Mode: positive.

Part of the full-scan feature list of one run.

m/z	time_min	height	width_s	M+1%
182.191	14.44	1.2e1	5	-
113.018	14.45	4.5e1	20	-
453.790	14.45	1.1e1	6	-
125.970	14.45	1.0e1	11	-
490.434	14.45	9.1e0	4	-
113.518	14.45	7.1e0	9	-
506.470	14.46	1.5e1	7	-
536.527	14.46	1.0e1	5	-
639.163	14.46	7.1e0	3	-
182.960	14.47	4.5e1	6	-
582.607	14.48	1.3e1	7	-
578.575	14.49	1.5e1	5	-
494.485	14.49	1.4e1	5	-
664.662	14.49	9.1e0	6	-
479.460	14.49	8.1e0	4	-
567.557	14.49	7.1e0	5	-
534.508	14.49	1.4e1	4	-
406.302	14.49	1.1e1	4	-
443.346	14.49	1.0e1	5	-
142.992	14.50	2.3e1	11	-
117.962	14.50	1.5e1	15	-
562.541	14.50	1.4e1	4	-
628.592	14.50	1.1e1	4	-
581.587	14.50	9.1e0	4	-
245.883	14.51	2.7e1	4	-
590.567	14.51	1.8e1	3	-
115.964	14.52	3.3e1	4	-
480.469	14.52	1.5e1	6	-
114.015	14.53	1.4e1	7	-
145.957	14.54	3.3e1	6	-
223.995	14.54	2.3e1	2	-
635.632	14.54	1.2e1	6	-
293.892	14.54	9.4e0	4	-
684.646	14.54	9.1e0	5	-
100.013	14.54	2.7e1	31	-
452.412	14.54	1.3e1	4	-
313.230	14.54	6.1e0	4	-
618.610	14.55	1.4e1	3	-
144.987	14.56	1.7e1	7	-
553.558	14.56	1.0e1	3	-
610.630	14.56	9.1e0	4	-
552.560	14.57	1.5e1	3	-
102.123	14.57	1.2e1	4	-
522.512	14.58	1.7e1	5	-
524.511	14.58	1.3e1	4	-
141.987	14.59	4.6e1	7	-
636.652	14.59	1.4e1	4	-
470.482	14.59	9.1e0	6	-
354.948	14.59	6.1e0	3	-
582.597	14.60	1.6e1	6	-
574.528	14.60	1.1e1	5	-
183.964	14.60	1.0e1	3	-
125.968	14.60	8.7e0	5	-
140.998	14.60	4.2e1	7	-
223.990	14.60	2.9e1	4	-
506.477	14.60	2.1e1	7	43
114.018	14.60	1.3e1	3	-
546.519	14.60	1.3e1	4	-
624.650	14.60	1.1e1	5	-
380.348	14.60	1.0e1	8	-
493.464	14.60	8.1e0	5	-
689.658	14.60	7.0e0	4	-
113.016	14.61	3.0e1	4	-
482.461	14.61	2.2e1	4	-
592.576	14.61	1.9e1	5	-
554.566	14.61	1.3e1	7	-
648.656	14.61	1.3e1	4	-
490.432	14.61	1.1e1	4	-
165.986	14.62	1.8e1	6	-
480.469	14.62	1.5e1	5	-
338.349	14.62	1.3e1	4	-
661.658	14.62	6.1e0	4	-
552.550	14.63	1.7e1	3	-
138.976	14.63	1.5e1	5	-
101.013	14.63	1.4e1	5	-
481.462	14.63	9.1e0	4	-
676.653	14.63	8.3e0	3	-
101.071	14.64	2.9e1	23	-
564.544	14.65	1.8e1	4	-
618.587	14.65	1.5e1	3	-
257.276	14.65	1.0e1	4	-
352.331	14.65	6.1e0	5	-
141.982	14.65	3.9e1	5	-
241.887	14.65	2.1e1	3	-
606.582	14.65	1.8e1	4	-
102.128	14.65	1.0e1	4	-
505.263	14.67	2.6e1	4	-
103.962	14.67	1.0e1	9	-
639.153	14.67	8.1e0	4	-
223.994	14.68	2.5e1	4	-
539.198	14.68	2.0e1	9	-
548.526	14.68	1.8e1	8	-
609.623	14.68	1.0e1	3	-
468.451	14.69	2.6e1	5	-
270.104	14.69	2.2e1	6	-
520.480	14.69	1.8e1	7	-
664.684	14.69	1.2e1	3	-
186.982	14.70	4.2e1	5	-
538.539	14.70	2.1e1	4	-
524.522	14.70	2.0e1	10	-
165.990	14.70	1.9e1	6	-
534.505	14.70	1.7e1	3	-
510.493	14.70	1.6e1	4	-
632.614	14.70	1.6e1	10	-
672.638	14.70	1.0e1	3	-
562.546	14.71	1.8e1	6	-
466.446	14.71	1.7e1	5	-
142.990	14.71	2.3e1	8	-
660.646	14.71	1.2e1	5	-
547.507	14.71	7.1e0	5	-
564.542	14.72	1.9e1	4	-
494.475	14.72	1.8e1	4	-
563.537	14.72	1.3e1	4	-
401.295	14.72	1.1e1	4	-
115.965	14.73	2.7e1	6	-
622.633	14.73	2.2e1	4	-
594.593	14.73	1.7e1	3	-
590.586	14.74	1.8e1	3	-
576.556	14.74	1.6e1	3	-
141.987	14.75	5.0e1	4	-
138.978	14.75	1.6e1	4	-
591.572	14.75	1.3e1	3	-
570.449	14.75	1.1e1	7	-
182.194	14.75	1.0e1	7	-
554.564	14.76	2.2e1	6	-
185.990	14.76	1.5e1	10	-
582.607	14.76	1.5e1	4	-
101.013	14.76	1.2e1	8	-
676.678	14.76	1.1e1	6	-
635.651	14.76	9.1e0	6	-
429.322	14.76	8.1e0	6	-
522.498	14.76	2.2e1	4	-
595.624	14.76	1.8e1	6	-
117.960	14.76	1.4e1	2	-
592.581	14.77	2.1e1	3	-
636.647	14.77	1.8e1	13	-
125.976	14.77	9.1e0	5	-
651.667	14.77	9.1e0	4	-
223.989	14.78	2.6e1	4	-
506.478	14.78	2.5e1	6	-
590.568	14.78	2.4e1	5	-
616.584	14.78	1.5e1	7	-
100.956	14.78	1.1e1	5	-
671.631	14.78	6.1e0	5	-
495.480	14.79	1.4e1	10	-
526.440	14.79	1.0e1	5	-
566.570	14.80	2.3e1	7	-
548.525	14.80	2.1e1	4	-
632.614	14.80	1.8e1	3	-
610.644	14.80	1.7e1	5	-
660.657	14.80	1.2e1	6	-
311.259	14.81	3.3e1	7	-
602.574	14.81	2.0e1	4	-
540.561	14.81	1.6e1	5	-
581.591	14.81	1.5e1	5	-
246.879	14.81	1.2e1	5	-
311.263	14.82	2.7e1	9	-
550.546	14.82	2.5e1	4	-
144.988	14.82	2.1e1	5	-
483.286	14.82	1.2e1	4	-
605.605	14.82	9.1e0	6	-
649.630	14.82	9.1e0	4	-
284.920	14.82	4.5e1	7	-
110.021	14.82	2.1e1	12	-
576.551	14.82	1.7e1	6	-
605.587	14.82	1.6e1	5	-
538.538	14.83	2.5e1	7	-
165.994	14.83	2.4e1	6	-
546.505	14.83	1.9e1	7	-
658.625	14.83	1.5e1	6	-
156.991	14.83	1.2e1	5	-
149.027	14.83	7.1e0	4	-
145.957	14.84	3.2e1	11	-
608.618	14.84	2.0e1	3	-
546.517	14.84	1.9e1	6	-
101.506	14.84	1.8e1	4	-
630.593	14.84	1.7e1	3	-
678.674	14.85	1.0e1	5	-
186.984	14.86	4.4e1	9	-
482.470	14.86	2.1e1	7	-
648.646	14.86	2.0e1	3	-
103.964	14.86	9.1e0	5	-
270.097	14.87	2.4e1	4	-
646.640	14.87	1.8e1	5	-
497.494	14.87	1.3e1	4	-
716.704	14.87	1.2e1	4	-
481.480	14.87	7.7e0	6	-
675.654	14.87	6.1e0	4	-
582.609	14.87	2.0e1	3	-
563.550	14.87	1.3e1	4	-
570.489	14.87	1.0e1	5	-
282.283	14.88	4.9e1	5	-
241.891	14.88	2.9e1	7	-
141.959	14.88	2.6e1	4	-
522.513	14.88	2.4e1	3	-
927.268	14.88	9.1e0	4	-
620.625	14.89	2.1e1	6	-
553.564	14.89	1.7e1	4	-
589.559	14.89	1.5e1	5	-
100.964	14.89	1.4e1	3	-
